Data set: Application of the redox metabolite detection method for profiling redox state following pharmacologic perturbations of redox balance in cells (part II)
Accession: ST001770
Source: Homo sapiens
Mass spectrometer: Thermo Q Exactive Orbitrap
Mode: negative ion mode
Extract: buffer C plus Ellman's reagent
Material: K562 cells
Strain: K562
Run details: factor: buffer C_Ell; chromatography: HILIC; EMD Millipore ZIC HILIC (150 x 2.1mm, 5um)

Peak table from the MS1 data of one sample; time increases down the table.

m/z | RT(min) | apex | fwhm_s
316.117 | 8.75 | 1.5e5 | 12
254.016 | 8.75 | 1.1e5 | 18
152.996 | 8.75 | 1.1e5 | 11
127.004 | 8.75 | 1.0e5 | 21
201.052 | 8.75 | 7.9e4 | 9
89.037 | 8.75 | 7.6e4 | 9
239.140 | 8.75 | 7.5e4 | 6
576.195 | 8.75 | 7.3e4 | 6
299.106 | 8.75 | 7.2e4 | 9
321.106 | 8.75 | 6.3e4 | 13
271.102 | 8.75 | 6.3e4 | 6
423.142 | 8.75 | 5.8e4 | 6
135.045 | 8.75 | 5.7e4 | 15
230.067 | 8.75 | 5.5e4 | 9
664.120 | 8.77 | 4.6e5 | 14
328.117 | 8.77 | 3.3e5 | 13
197.022 | 8.79 | 8.1e5 | 13
89.044 | 8.79 | 7.0e5 | 13
130.087 | 8.79 | 3.5e5 | 39
163.074 | 8.79 | 3.3e5 | 24
288.120 | 8.79 | 3.0e5 | 12
114.056 | 8.79 | 3.0e5 | 39
220.179 | 8.79 | 2.4e5 | 35
690.321 | 8.79 | 1.8e5 | 10
463.115 | 8.79 | 1.1e5 | 15
392.202 | 8.79 | 9.1e4 | 9
134.046 | 8.79 | 8.2e4 | 21
397.116 | 8.79 | 7.7e4 | 9
649.307 | 8.79 | 7.6e4 | 9
411.166 | 8.79 | 7.2e4 | 10
540.217 | 8.79 | 6.4e4 | 11
650.310 | 8.79 | 6.3e4 | 6
342.071 | 8.79 | 6.2e4 | 6
468.105 | 8.79 | 6.1e4 | 6
297.109 | 8.81 | 1.9e5 | 12
328.079 | 8.81 | 1.4e5 | 15
654.343 | 8.81 | 5.6e4 | 6
211.002 | 8.82 | 9.4e5 | 17
131.066 | 8.82 | 6.5e5 | 13
304.079 | 8.82 | 4.5e5 | 11
